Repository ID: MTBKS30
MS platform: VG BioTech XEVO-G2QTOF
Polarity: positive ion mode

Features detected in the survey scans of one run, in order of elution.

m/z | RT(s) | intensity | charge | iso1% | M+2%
511.188 | 511 | 1.4e2 | - | - | -
335.201 | 511 | 1.8e2 | - | - | -
213.152 | 512 | 1.2e2 | - | - | -
140.994 | 512 | 1.5e2 | - | - | -
297.241 | 512 | 2.8e2 | - | - | -
564.405 | 512 | 1.8e2 | 1 | 49 | -
148.059 | 512 | 1.8e2 | - | - | -
94.045 | 512 | 2.0e2 | - | - | -
182.983 | 512 | 1.2e2 | - | - | -
90.505 | 513 | 4.8e2 | - | - | -
223.987 | 513 | 1.7e2 | - | - | -
213.184 | 513 | 1.8e2 | - | - | -
181.123 | 513 | 1.8e2 | - | - | -
186.956 | 513 | 1.1e2 | - | - | -
449.110 | 513 | 2.9e2 | - | - | -
176.092 | 513 | 1.8e2 | - | - | -
148.057 | 513 | 1.4e2 | - | - | -
648.223 | 514 | 1.7e2 | - | - | -
141.987 | 514 | 1.2e2 | - | - | -
251.144 | 514 | 1.7e2 | - | - | -
353.269 | 514 | 2.9e2 | - | - | -
131.533 | 514 | 1.5e2 | - | - | -
188.962 | 514 | 1.4e2 | - | - | -
113.016 | 515 | 3.1e2 | - | - | -
223.990 | 515 | 2.3e2 | - | - | -
169.977 | 515 | 1.3e2 | - | - | -
293.205 | 515 | 1.2e2 | - | - | -
147.930 | 515 | 1.9e2 | - | - | -
110.023 | 515 | 1.8e2 | - | - | -
149.931 | 515 | 1.6e2 | - | - | -
188.957 | 516 | 1.4e2 | - | - | -
147.932 | 516 | 1.2e2 | - | - | -
509.182 | 516 | 1.2e2 | - | - | -
353.268 | 516 | 3.2e2 | - | - | -
158.961 | 516 | 3.2e2 | - | - | -
449.096 | 517 | 1.5e2 | - | - | -
94.044 | 517 | 1.3e2 | - | - | -
251.137 | 517 | 3.0e2 | - | - | -
130.048 | 517 | 1.9e2 | - | - | -
293.215 | 517 | 1.4e2 | - | - | -
224.159 | 517 | 1.2e2 | - | - | -
252.137 | 517 | 1.2e2 | - | - | -
279.222 | 517 | 1.3e2 | - | - | -
527.191 | 518 | 1.4e2 | - | - | -
199.167 | 518 | 1.6e2 | - | - | -
139.987 | 519 | 4.4e2 | - | - | -
449.106 | 519 | 2.5e2 | - | - | -
195.991 | 519 | 1.3e2 | - | - | -
190.960 | 519 | 1.3e2 | - | - | -
113.017 | 520 | 2.8e2 | - | - | -
91.504 | 520 | 2.4e2 | - | - | -
182.963 | 520 | 1.3e2 | - | - | -
148.065 | 520 | 1.5e2 | - | - | -
251.200 | 520 | 1.4e2 | - | - | -
449.095 | 521 | 1.4e2 | - | - | -
518.320 | 521 | 3.3e2 | - | - | -
281.242 | 521 | 2.0e2 | - | - | -
131.531 | 521 | 1.2e2 | - | - | -
279.233 | 521 | 3.6e2 | - | - | -
244.226 | 521 | 2.7e2 | - | - | -
223.985 | 521 | 1.9e2 | - | - | -
153.127 | 521 | 1.3e2 | - | - | -
519.330 | 521 | 1.2e2 | - | - | -
94.042 | 521 | 1.1e2 | - | - | -
148.061 | 522 | 2.2e2 | - | - | -
156.989 | 522 | 1.7e2 | - | - | -
141.980 | 522 | 1.7e2 | - | - | -
142.122 | 522 | 1.2e2 | - | - | -
251.141 | 522 | 3.0e2 | - | - | -
163.042 | 522 | 3.0e2 | - | - | -
355.105 | 522 | 1.9e2 | - | - | -
518.340 | 522 | 1.2e2 | - | - | -
163.038 | 523 | 4.2e2 | - | - | -
139.985 | 523 | 3.0e2 | - | - | -
149.932 | 523 | 1.5e2 | - | - | -
381.075 | 523 | 2.0e2 | - | - | -
188.956 | 523 | 1.7e2 | - | - | -
190.959 | 523 | 1.2e2 | - | - | -
648.209 | 524 | 2.2e2 | - | - | -
143.958 | 524 | 1.4e2 | - | - | -
251.145 | 524 | 1.8e2 | - | - | -
171.140 | 524 | 1.4e2 | - | - | -
297.241 | 525 | 2.6e2 | - | - | -
158.963 | 525 | 1.2e2 | - | - | -
190.956 | 525 | 1.4e2 | - | - | -
632.216 | 525 | 1.2e2 | - | - | -
279.228 | 525 | 2.4e2 | - | - | -
381.080 | 525 | 1.8e2 | - | - | -
94.045 | 525 | 1.6e2 | - | - | -
151.035 | 525 | 1.3e2 | - | - | -
90.509 | 526 | 3.1e2 | - | - | -
511.199 | 526 | 1.5e2 | - | - | -
148.061 | 526 | 2.0e2 | - | - | -
91.501 | 526 | 1.5e2 | - | - | -
147.930 | 526 | 1.3e2 | - | - | -
140.993 | 526 | 1.3e2 | - | - | -
169.979 | 526 | 1.3e2 | - | - | -
335.193 | 526 | 1.3e2 | - | - | -
449.105 | 526 | 3.0e2 | - | - | -
223.060 | 526 | 1.2e2 | - | - | -
329.253 | 526 | 1.2e2 | - | - | -
227.200 | 526 | 1.5e2 | - | - | -
224.168 | 527 | 1.2e2 | - | - | -
648.219 | 527 | 2.0e2 | - | - | -
112.521 | 527 | 2.6e2 | - | - | -
158.987 | 527 | 1.7e2 | - | - | -
113.016 | 528 | 2.6e2 | - | - | -
190.952 | 528 | 1.5e2 | - | - | -
648.208 | 528 | 1.6e2 | - | - | -
176.093 | 530 | 1.8e2 | - | - | -
223.992 | 530 | 1.7e2 | - | - | -
355.099 | 530 | 1.7e2 | - | - | -
188.957 | 530 | 1.4e2 | - | - | -
110.020 | 530 | 2.1e2 | - | - | -
381.083 | 530 | 1.5e2 | - | - | -
281.245 | 530 | 2.3e2 | - | - | -
279.229 | 530 | 2.9e2 | - | - | -
158.962 | 531 | 2.1e2 | - | - | -
251.142 | 531 | 2.6e2 | - | - | -
156.991 | 531 | 2.3e2 | - | - | -
91.506 | 531 | 2.2e2 | - | - | -
102.034 | 531 | 1.6e2 | - | - | -
140.997 | 531 | 1.4e2 | - | - | -
335.193 | 532 | 1.6e2 | - | - | -
149.933 | 532 | 1.5e2 | - | - | -
148.059 | 532 | 2.3e2 | - | - | -
284.912 | 532 | 1.2e2 | - | - | -
297.242 | 532 | 2.1e2 | - | - | -
223.986 | 533 | 1.5e2 | - | - | -
355.100 | 533 | 1.2e2 | - | - | -
329.246 | 533 | 1.2e2 | - | - | -
169.978 | 534 | 1.2e2 | - | - | -
114.014 | 534 | 1.1e2 | - | - | -
94.046 | 534 | 2.9e2 | - | - | -
112.518 | 534 | 2.7e2 | - | - | -
648.223 | 534 | 1.8e2 | - | - | -
190.956 | 534 | 1.7e2 | - | - | -
147.930 | 534 | 1.6e2 | - | - | -
111.520 | 534 | 3.5e2 | - | - | -
131.533 | 535 | 2.2e2 | - | - | -
335.197 | 535 | 1.9e2 | - | - | -
277.218 | 535 | 1.7e2 | - | - | -
188.956 | 535 | 1.4e2 | - | - | -
158.962 | 535 | 2.7e2 | - | - | -
449.106 | 535 | 2.4e2 | - | - | -
213.187 | 535 | 1.5e2 | - | - | -
279.233 | 536 | 3.4e2 | - | - | -
143.960 | 536 | 1.2e2 | - | - | -
110.020 | 536 | 2.5e2 | - | - | -
281.249 | 536 | 2.2e2 | - | - | -
141.982 | 536 | 2.1e2 | - | - | -
94.045 | 536 | 1.6e2 | - | - | -
147.928 | 536 | 1.6e2 | - | - | -
251.140 | 537 | 3.1e2 | - | - | -
648.210 | 537 | 2.5e2 | - | - | -
186.981 | 537 | 2.1e2 | - | - | -
335.200 | 537 | 1.4e2 | - | - | -
91.500 | 537 | 2.2e2 | - | - | -
342.295 | 537 | 1.3e2 | - | - | -
188.961 | 537 | 1.1e2 | - | - | -
113.017 | 537 | 2.7e2 | - | - | -
251.135 | 538 | 2.6e2 | - | - | -
281.246 | 538 | 1.8e2 | - | - | -
149.930 | 538 | 1.4e2 | - | - | -
171.149 | 538 | 1.6e2 | - | - | -
139.988 | 538 | 4.6e2 | - | - | -
186.978 | 538 | 2.7e2 | - | - | -
355.106 | 538 | 1.5e2 | - | - | -
281.253 | 538 | 1.2e2 | - | - | -
449.115 | 539 | 2.3e2 | - | - | -
160.095 | 539 | 1.6e2 | - | - | -
186.983 | 539 | 1.6e2 | - | - | -
251.199 | 539 | 1.3e2 | - | - | -
127.039 | 539 | 1.2e2 | - | - | -
648.229 | 540 | 1.9e2 | - | - | -
449.100 | 540 | 1.7e2 | - | - | -
130.050 | 540 | 2.3e2 | - | - | -
355.100 | 541 | 1.6e2 | - | - | -
158.002 | 541 | 1.4e2 | - | - | -
527.196 | 541 | 1.4e2 | - | - | -
223.989 | 541 | 1.6e2 | - | - | -
141.987 | 541 | 1.6e2 | - | - | -
149.926 | 542 | 2.4e2 | - | - | -
186.960 | 542 | 1.7e2 | - | - | -
121.065 | 542 | 1.4e2 | - | - | -
182.962 | 542 | 1.3e2 | - | - | -
188.957 | 542 | 1.6e2 | - | - | -
131.535 | 542 | 1.4e2 | - | - | -
91.501 | 543 | 1.7e2 | - | - | -
153.129 | 543 | 1.5e2 | - | - | -
110.019 | 543 | 2.2e2 | - | - | -
281.244 | 543 | 1.5e2 | - | - | -
130.049 | 543 | 2.6e2 | - | - | -
158.964 | 543 | 1.6e2 | - | - | -
165.982 | 543 | 1.2e2 | - | - | -
190.957 | 543 | 1.2e2 | - | - | -
224.167 | 543 | 1.8e2 | - | - | -
527.194 | 543 | 1.3e2 | - | - | -
223.986 | 543 | 1.3e2 | - | - | -
449.106 | 544 | 2.7e2 | - | - | -
